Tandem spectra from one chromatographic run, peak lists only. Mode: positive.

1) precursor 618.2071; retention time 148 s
49.977 12
108.851 12
133.061 13
153.100 16
155.115 12
176.038 13
195.079 12
199.106 13
211.055 11
213.087 13
217.080 14
223.066 19
243.142 12
245.093 69
272.121 11
275.076 12
281.081 29
288.145 12
292.124 17
298.969 12
314.134 20
320.118 11
338.137 15
378.132 100
379.137 19
380.138 12
485.169 11
554.205 15

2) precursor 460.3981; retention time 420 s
95.084 12
97.030 14
106.040 12
107.084 14
126.065 12
129.069 14
137.127 14
144.104 19
147.115 15
175.071 15
195.064 13
197.136 13
207.059 14
213.162 13
229.158 12
239.098 15
239.139 19
253.127 19
335.284 15
337.281 14
345.228 13
347.188 13
363.245 16
411.286 13
415.279 12
427.243 13
432.975 14
460.399 100

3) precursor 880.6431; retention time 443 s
104.046 4
104.105 21
135.078 6
139.041 5
148.992 5
239.133 5
249.811 4
299.172 4
381.197 5
381.232 5
404.203 4
425.273 4
443.317 5
447.050 4
454.261 4
473.296 17
474.309 18
514.190 4
529.346 7
532.374 100
533.323 5
533.378 32
537.344 4
543.468 4
554.341 4
578.352 4
580.290 4
736.241 4

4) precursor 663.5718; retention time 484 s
101.036 7
107.046 9
111.046 7
126.115 7
157.068 7
158.968 7
175.074 7
204.147 6
211.119 7
215.033 6
289.075 6
301.104 8
303.129 6
345.164 9
345.206 9
346.271 7
349.192 6
349.311 6
351.226 10
363.213 7
367.158 7
397.271 6
422.309 6
430.222 7
508.898 7
540.476 6
629.466 6
663.569 100

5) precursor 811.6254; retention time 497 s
86.096 4
111.119 4
144.974 4
169.082 4
221.115 4
278.071 4
349.267 5
350.154 4
355.261 9
356.268 4
362.264 5
362.779 5
379.278 4
381.302 19
381.929 5
382.303 11
410.192 4
413.147 5
426.306 4
451.337 5
453.318 100
454.322 37
455.324 8
465.307 6
481.263 5
501.329 5
725.431 4
754.287 4

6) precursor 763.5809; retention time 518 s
69.879 16
113.021 16
133.066 16
139.118 15
152.148 14
175.148 14
185.082 20
193.226 14
215.170 17
233.078 15
267.169 16
303.253 15
335.255 15
347.366 14
349.277 15
365.267 33
365.784 14
421.300 100
422.302 59
424.210 15
439.308 15
455.228 15
486.293 14
550.597 15
678.451 14
681.431 14
743.461 15
761.477 15

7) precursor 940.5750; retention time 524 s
262.252 16
281.286 10
289.223 9
386.152 11
397.175 13
409.120 9
438.319 12
449.152 11
451.371 9
466.313 10
478.373 10
481.268 12
481.345 11
493.327 13
500.482 32
501.490 16
507.322 13
510.357 11
518.490 100
519.498 34
526.312 9
529.367 9
532.322 9
537.383 10
548.402 11
617.345 10
760.483 10
760.519 25

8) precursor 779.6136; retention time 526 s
80.946 9
94.040 9
107.045 8
117.093 11
223.197 9
270.235 8
297.129 8
330.056 9
334.720 8
348.274 9
365.299 14
366.300 14
378.317 10
379.282 100
380.282 37
381.230 8
381.287 14
401.275 12
402.264 11
414.340 10
423.306 8
425.322 8
428.362 8
455.247 10
457.294 11
563.625 9
601.392 9
777.562 9

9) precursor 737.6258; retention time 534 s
80.921 2
95.047 2
133.096 2
173.102 2
210.086 2
234.008 2
301.171 2
323.153 3
349.271 5
358.171 2
362.833 3
364.824 2
365.307 4
367.318 33
368.321 10
368.368 2
386.778 2
393.299 100
394.302 32
395.300 4
396.317 2
437.317 4
437.363 2
468.401 2
481.409 2
515.010 2
734.520 3
735.426 3

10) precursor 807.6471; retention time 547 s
109.100 8
123.075 5
125.057 6
149.130 6
157.092 5
184.077 5
203.148 6
271.170 6
273.759 6
283.230 7
289.081 7
309.166 6
320.178 8
336.140 6
351.264 6
365.313 7
377.313 6
385.145 6
407.314 100
408.316 33
409.324 12
423.316 8
425.391 8
465.342 6
489.367 5
491.321 7
623.435 6
683.430 6

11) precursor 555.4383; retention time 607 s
82.949 23
87.045 12
97.101 11
107.045 9
109.102 13
135.121 15
146.053 10
149.098 10
159.028 11
163.153 15
169.195 14
172.116 9
176.098 13
197.133 9
256.268 12
256.820 12
261.044 14
276.159 10
299.237 9
321.159 11
324.178 11
326.918 12
366.183 9
501.921 10
523.225 9
525.319 10
553.436 19
555.437 100

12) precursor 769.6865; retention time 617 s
82.945 10
109.064 11
135.052 10
226.953 10
256.820 24
256.876 12
258.819 20
266.196 10
297.260 12
312.777 10
350.211 12
367.342 12
370.739 10
372.739 28
374.737 23
385.347 100
386.350 35
423.344 11
428.703 13
430.701 17
446.678 10
448.662 10
488.655 12
492.656 10
552.604 23
604.579 16
606.577 15
666.510 17

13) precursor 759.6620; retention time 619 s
196.867 17
200.069 19
254.834 25
256.820 53
260.820 16
301.285 18
312.785 20
314.783 26
324.175 16
347.956 18
370.752 28
372.731 34
375.285 16
376.732 21
382.898 16
408.856 17
430.697 47
431.741 18
432.703 34
434.691 28
488.655 54
490.654 100
492.652 53
494.026 19
544.618 46
546.612 55
548.609 75
559.519 16

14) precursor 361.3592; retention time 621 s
80.944 11
105.029 10
106.037 8
107.109 9
124.100 10
131.090 9
135.105 10
136.098 19
139.074 10
149.106 8
155.948 10
174.121 8
177.150 10
179.113 14
213.017 10
235.215 21
249.232 36
250.237 23
256.137 12
262.868 8
263.244 19
263.284 9
275.244 8
276.249 12
320.162 8
344.328 9
346.333 13
361.358 100

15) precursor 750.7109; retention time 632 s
126.086 14
159.018 15
256.819 25
258.820 16
316.780 17
370.742 23
372.741 19
373.769 14
374.737 70
376.732 53
378.727 15
425.738 23
427.737 40
428.700 51
429.726 34
430.697 100
431.723 22
432.694 85
434.695 41
481.693 23
483.699 40
483.781 14
485.695 21
486.663 26
487.710 17
488.652 36
490.672 14
533.746 20

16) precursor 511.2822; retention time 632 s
110.069 17
110.105 16
142.937 55
151.096 14
160.947 23
170.029 17
190.026 20
209.076 14
220.117 14
254.254 19
256.822 23
268.125 15
270.801 14
271.275 16
271.321 17
308.119 21
337.125 21
361.172 14
381.386 14
383.159 15
387.216 15
398.206 15
423.221 18
468.212 15
492.512 15
508.582 99
509.586 100
509.651 16

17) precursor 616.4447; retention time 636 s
80.945 9
118.066 9
142.904 10
161.129 9
199.069 9
203.185 10
227.210 11
253.124 10
276.245 9
309.131 10
314.164 8
319.045 11
333.068 9
337.110 9
348.946 9
359.218 11
370.992 9
381.211 9
416.252 10
481.252 10
494.569 11
558.488 100
559.489 44
560.484 11
599.435 9
602.598 9
613.440 9
614.337 11

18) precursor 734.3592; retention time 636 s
166.097 13
189.059 12
190.017 12
195.098 13
196.863 29
198.859 21
225.141 12
247.251 11
249.987 12
254.820 17
304.875 17
311.702 12
331.191 14
357.876 26
359.870 22
360.828 19
362.826 20
365.778 18
415.832 19
438.020 12
473.804 14
482.304 12
558.485 100
559.486 26
560.495 24
561.500 16
607.022 12
708.507 12

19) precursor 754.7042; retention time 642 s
102.063 14
115.071 15
117.091 17
131.085 15
176.077 17
196.862 20
254.821 37
256.819 16
314.777 25
370.737 23
370.764 19
376.729 22
428.702 16
429.733 16
430.693 68
431.725 31
432.690 68
434.687 41
435.178 14
437.271 14
465.195 15
482.743 14
486.660 41
487.686 19
488.656 100
541.651 15
544.613 18
546.605 26

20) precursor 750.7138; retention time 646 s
131.094 9
200.857 12
223.881 8
224.875 8
256.817 13
339.871 8
349.202 9
370.737 21
370.774 8
371.778 15
372.738 27
373.780 12
374.732 47
376.730 14
422.790 8
425.736 11
427.738 36
428.701 34
429.736 17
430.697 100
432.695 36
434.691 25
479.774 12
483.702 35
485.699 16
486.659 16
488.652 15
649.420 9

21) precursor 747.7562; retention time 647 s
211.049 16
254.825 21
256.824 16
258.811 19
314.776 45
351.193 16
364.193 16
369.779 36
370.736 25
371.776 28
372.737 91
374.736 100
376.730 24
420.788 21
422.784 16
423.740 19
425.742 33
427.738 51
428.704 26
429.732 29
430.699 79
432.692 37
434.696 15
480.745 15
481.704 17
482.729 30
483.697 18
485.692 16

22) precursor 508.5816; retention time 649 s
132.082 13
135.115 15
136.040 10
147.016 11
151.010 15
166.099 14
169.043 11
182.895 10
184.882 10
185.983 16
196.952 14
203.069 11
258.273 15
259.143 13
270.337 10
271.262 11
291.072 13
337.100 26
344.151 10
357.055 12
361.176 15
363.298 12
405.174 13
469.369 11
487.298 10
506.333 13
506.595 12
508.577 100

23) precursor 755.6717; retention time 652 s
80.948 14
233.015 15
251.095 15
254.821 28
256.817 31
258.818 19
314.776 18
370.739 19
372.739 22
374.738 37
376.738 18
380.793 19
428.702 13
430.698 39
432.691 100
434.692 54
436.686 37
472.091 13
483.705 18
485.697 16
486.657 16
487.695 23
488.656 74
490.651 94
494.651 16
542.701 20
544.615 23
546.616 22

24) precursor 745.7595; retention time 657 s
197.072 16
198.865 14
254.825 37
256.818 21
275.001 15
314.777 25
323.191 14
367.779 39
369.780 46
370.743 52
371.781 43
372.738 46
374.735 100
422.781 17
423.744 40
424.777 28
425.245 14
425.744 71
427.736 51
428.700 52
429.741 24
430.698 59
451.206 14
478.754 20
480.743 24
481.701 24
483.699 22
485.785 15

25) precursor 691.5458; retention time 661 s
116.084 15
146.152 10
181.960 13
190.014 12
196.867 16
198.864 10
230.101 14
239.088 13
258.812 12
265.103 11
285.062 13
323.147 10
338.103 11
361.016 10
363.298 12
375.134 11
377.274 11
381.443 16
393.254 11
428.931 11
432.702 11
443.725 14
457.132 11
459.276 10
475.252 12
545.858 14
579.206 14
691.544 100

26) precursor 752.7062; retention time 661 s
130.099 13
254.822 21
256.818 41
266.146 13
312.780 20
316.766 12
369.776 17
370.743 15
372.739 17
374.733 37
376.730 13
403.287 13
427.738 29
428.695 22
429.734 35
430.691 33
430.786 12
431.738 17
432.693 100
434.691 50
436.684 14
483.696 23
485.698 41
486.660 43
488.655 29
489.691 26
490.654 39
691.538 17

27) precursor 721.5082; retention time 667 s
45.040 11
160.952 11
166.125 13
173.165 13
200.122 12
206.017 14
215.091 11
242.854 13
254.822 20
256.814 13
256.833 11
305.928 11
323.152 11
345.229 11
347.967 12
367.173 12
401.008 11
463.360 11
487.329 12
495.261 15
551.341 18
589.457 11
607.443 11
663.455 11
664.455 19
685.436 100
686.042 11
719.487 11

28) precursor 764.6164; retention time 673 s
101.068 44
196.866 53
198.864 24
254.825 73
256.820 68
258.818 29
316.776 48
370.740 32
372.738 51
374.734 60
376.734 40
430.700 100
432.690 81
434.690 27
436.689 28
471.792 25
486.667 31
488.658 24
546.609 42
548.609 76
549.641 22
550.606 87
552.604 44
554.606 26
602.572 28
604.570 26
606.576 73
608.564 23

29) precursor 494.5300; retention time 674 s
104.009 12
109.102 13
116.102 12
152.018 11
162.991 12
170.071 9
173.094 13
184.204 15
191.216 9
193.090 10
195.918 9
208.897 10
217.069 14
227.129 12
240.221 13
241.038 12
242.246 20
256.271 11
256.822 10
270.280 9
285.301 10
324.271 12
365.155 9
386.312 10
434.027 14
488.597 13
492.418 11
494.533 100

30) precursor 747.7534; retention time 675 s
124.083 15
136.075 13
254.825 23
256.822 22
316.773 15
337.815 13
367.777 27
369.777 24
370.745 31
372.741 61
374.735 48
376.729 47
394.194 14
412.073 15
423.745 28
424.785 26
425.740 22
425.825 17
427.740 39
428.698 100
429.734 14
430.696 61
432.690 18
478.743 21
479.783 18
480.740 20
485.696 21
486.660 17

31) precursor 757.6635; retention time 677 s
82.943 8
89.021 7
182.016 7
196.865 9
221.108 8
233.023 9
253.861 8
254.829 12
332.918 9
370.752 8
372.735 11
374.737 14
411.241 8
428.696 8
430.696 22
432.690 24
434.690 37
483.372 9
485.700 12
486.655 38
487.691 15
488.655 55
488.741 7
489.695 12
490.651 100
544.606 33
546.606 16
548.610 20

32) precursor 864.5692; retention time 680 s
123.939 6
191.139 6
203.134 6
208.113 6
258.814 6
271.259 5
372.738 6
403.215 6
457.235 6
482.696 5
532.601 6
546.618 6
548.609 7
586.573 6
595.916 6
596.605 6
623.187 6
637.595 5
704.498 7
745.610 6
806.309 5
806.609 100
806.706 12
807.616 33
807.702 9
808.620 9
808.695 6
864.572 7

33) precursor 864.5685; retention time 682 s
113.059 8
124.089 9
125.079 7
178.983 9
203.128 7
233.029 10
254.822 7
255.142 7
327.151 7
391.329 7
395.002 7
432.691 9
528.727 7
540.646 11
542.646 14
546.615 7
548.606 10
550.607 7
590.585 8
596.614 8
608.550 7
628.821 7
744.985 7
806.612 100
806.737 7
807.610 71
808.621 18
812.217 7

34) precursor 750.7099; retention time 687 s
196.864 14
254.821 22
256.818 31
316.779 19
337.168 27
369.698 13
370.736 21
372.735 63
374.737 48
376.732 20
378.733 15
391.325 18
391.766 13
425.738 20
427.736 47
428.700 45
429.732 29
430.699 100
432.692 72
434.687 27
480.680 14
480.735 18
483.701 25
485.699 25
486.653 26
487.682 18
488.655 31
606.507 13

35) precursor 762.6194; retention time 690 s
101.074 35
196.858 27
196.887 18
225.875 18
233.169 18
254.818 38
256.821 63
258.814 42
264.940 18
312.781 18
314.780 20
372.735 43
374.728 50
378.722 24
428.699 42
430.694 39
432.691 33
434.689 55
488.657 50
544.611 18
546.605 54
548.608 100
548.715 22
550.604 70
552.603 22
603.619 18
604.567 33
606.567 28

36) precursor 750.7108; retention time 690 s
178.175 13
196.866 22
198.863 25
254.824 14
256.821 41
260.809 13
369.778 18
370.745 18
372.735 30
374.731 43
376.734 40
389.314 13
396.980 13
425.745 31
427.739 17
428.698 80
429.737 34
430.692 85
432.692 100
434.693 39
459.314 13
481.701 20
482.749 22
483.697 13
484.732 22
485.690 22
486.657 31
488.653 33

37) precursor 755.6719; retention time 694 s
196.863 14
214.157 12
254.821 23
256.824 26
258.815 15
270.798 12
316.777 15
331.123 13
372.734 17
374.738 24
376.739 17
428.699 46
430.696 88
432.693 100
434.692 46
434.732 41
485.707 15
486.659 23
486.739 13
487.697 24
488.657 76
489.697 14
490.656 100
492.650 28
492.720 12
542.709 12
544.620 19
546.619 19

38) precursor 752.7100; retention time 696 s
88.872 13
198.864 16
214.183 12
256.821 16
316.772 13
369.783 11
372.741 35
374.736 36
376.735 34
425.742 16
426.782 13
427.735 23
428.698 23
429.742 16
430.700 67
432.697 100
432.774 12
434.688 52
480.739 12
482.731 13
485.699 27
486.659 25
487.699 15
488.654 37
490.652 30
492.650 14
536.704 18
544.623 14

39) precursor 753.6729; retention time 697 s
152.003 12
254.827 20
256.820 27
283.026 10
316.776 11
372.738 44
374.738 20
376.726 26
380.724 10
421.464 10
427.739 18
428.701 18
429.736 14
430.697 75
430.749 15
432.698 61
434.692 38
436.695 14
485.698 26
486.654 52
488.654 100
490.650 67
492.651 21
538.695 12
540.699 17
541.631 10
541.664 17
544.624 23

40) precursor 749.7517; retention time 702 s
138.907 25
198.861 22
254.822 21
255.256 18
256.820 40
283.280 16
369.773 19
370.737 29
371.776 20
372.736 80
373.768 22
374.733 63
425.727 21
427.743 41
428.698 59
429.737 25
430.698 100
431.725 22
432.689 63
432.734 16
433.728 18
434.686 17
481.704 19
482.741 31
485.699 20
486.656 23
488.657 43
510.548 17

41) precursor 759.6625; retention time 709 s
133.872 17
195.157 18
254.823 24
372.742 22
408.997 17
430.706 22
432.695 40
434.694 38
485.711 27
487.695 17
488.659 57
489.682 20
490.655 69
491.692 31
492.651 48
541.659 24
542.699 19
543.659 41
544.613 55
545.653 33
546.616 100
547.652 26
548.612 73
550.613 57
601.638 24
602.577 17
640.985 16
641.516 24

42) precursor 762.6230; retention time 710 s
196.865 13
200.857 12
254.824 23
305.789 11
314.775 12
316.779 13
370.743 22
372.739 21
374.730 11
430.699 58
432.696 19
434.690 22
477.480 12
486.675 14
488.655 41
490.655 29
492.653 25
515.480 11
544.622 19
546.613 32
548.611 100
550.612 51
552.605 28
602.565 21
604.574 16
606.580 21
608.565 17
641.498 12

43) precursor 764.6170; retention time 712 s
196.864 33
198.863 44
254.825 100
256.821 66
258.815 52
312.780 30
314.780 26
316.780 35
370.742 40
372.738 47
374.735 51
376.735 22
390.712 27
430.698 71
432.697 93
434.692 56
436.685 30
446.668 24
486.657 44
488.656 49
490.654 56
492.651 46
546.616 48
548.612 78
550.608 98
552.603 39
604.566 75
606.568 38

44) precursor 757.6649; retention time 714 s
196.864 16
254.064 15
254.820 24
256.821 29
258.823 13
260.816 13
302.208 17
314.779 18
315.977 13
316.785 15
316.822 13
343.177 14
359.865 14
372.730 41
374.729 28
380.964 13
428.692 28
430.695 49
432.696 60
434.694 44
436.689 29
486.658 49
488.656 100
490.651 94
492.650 64
544.621 34
546.618 58
548.612 49

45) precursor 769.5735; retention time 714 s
198.858 29
254.823 83
256.819 78
258.818 100
312.787 19
314.780 30
370.737 20
372.736 60
376.733 17
390.708 22
428.698 21
430.699 74
432.689 76
434.692 37
448.669 20
450.663 17
486.660 25
488.655 28
490.656 44
506.661 17
548.610 24
552.606 56
554.594 26
604.575 34
606.567 30
608.557 56
662.532 20
666.523 19

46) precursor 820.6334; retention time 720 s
80.954 12
141.057 18
165.926 15
198.862 16
201.145 12
258.829 15
292.938 13
305.099 12
341.054 17
363.241 14
380.728 13
392.713 12
393.229 13
430.693 13
451.952 16
488.916 12
502.989 12
544.641 14
568.666 12
581.268 11
589.468 14
626.833 11
636.956 11
664.525 11
664.946 15
759.585 14
783.559 12
820.633 100

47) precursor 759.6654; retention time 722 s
298.149 19
314.778 24
360.244 18
432.694 45
434.699 28
436.700 21
486.662 30
487.695 35
488.653 45
489.688 23
490.654 70
494.652 34
543.659 52
544.615 63
545.653 31
546.621 100
547.659 27
548.614 89
548.679 20
550.608 42
552.608 22
598.653 26
600.649 20
601.622 18
602.578 23
603.621 19
604.571 28
641.512 20

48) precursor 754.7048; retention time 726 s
96.925 12
198.859 14
233.023 13
235.131 11
254.820 42
256.819 14
283.839 12
312.785 24
330.366 11
349.890 11
370.742 18
427.736 20
428.701 20
429.737 13
430.695 52
432.695 87
434.532 11
434.688 35
483.694 18
485.695 22
486.658 52
487.690 19
488.655 100
489.698 14
544.617 19
546.615 15
563.361 11
612.504 11

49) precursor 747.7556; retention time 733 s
210.103 16
228.202 16
259.197 15
261.072 19
314.780 25
351.684 18
369.783 41
371.774 35
372.736 75
374.736 56
374.798 18
376.732 28
377.208 15
422.778 20
423.740 22
425.740 33
427.741 36
428.701 36
429.737 24
430.695 100
432.699 33
434.685 20
476.752 16
478.735 25
480.739 19
483.705 19
485.694 20
535.753 19

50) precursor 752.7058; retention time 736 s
138.906 29
175.146 19
198.861 23
254.095 14
254.821 22
305.938 15
308.328 15
316.772 19
370.738 33
372.746 17
374.735 37
376.729 26
427.745 19
428.701 33
429.744 16
430.697 85
431.739 21
432.694 100
434.685 43
483.706 25
485.692 29
486.657 47
487.693 18
488.657 81
490.651 54
490.748 15
543.655 15
563.300 14

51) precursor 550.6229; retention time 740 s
95.082 14
118.022 14
121.111 16
123.077 20
124.082 18
140.901 25
140.931 12
151.095 17
152.006 12
174.123 12
190.008 19
196.864 13
198.862 14
200.105 13
200.870 13
233.020 13
253.930 13
254.821 13
259.123 13
298.348 12
299.150 15
299.336 13
310.355 14
315.150 13
360.295 18
388.652 14
459.281 13
550.630 100

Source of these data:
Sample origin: Porites
Acquired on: maXis
Study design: Coral (Porites) samples were collected to allow 3D visualization of the coral metabolome.
Material: coral tissue
Title: 3D Coral Metabolomics
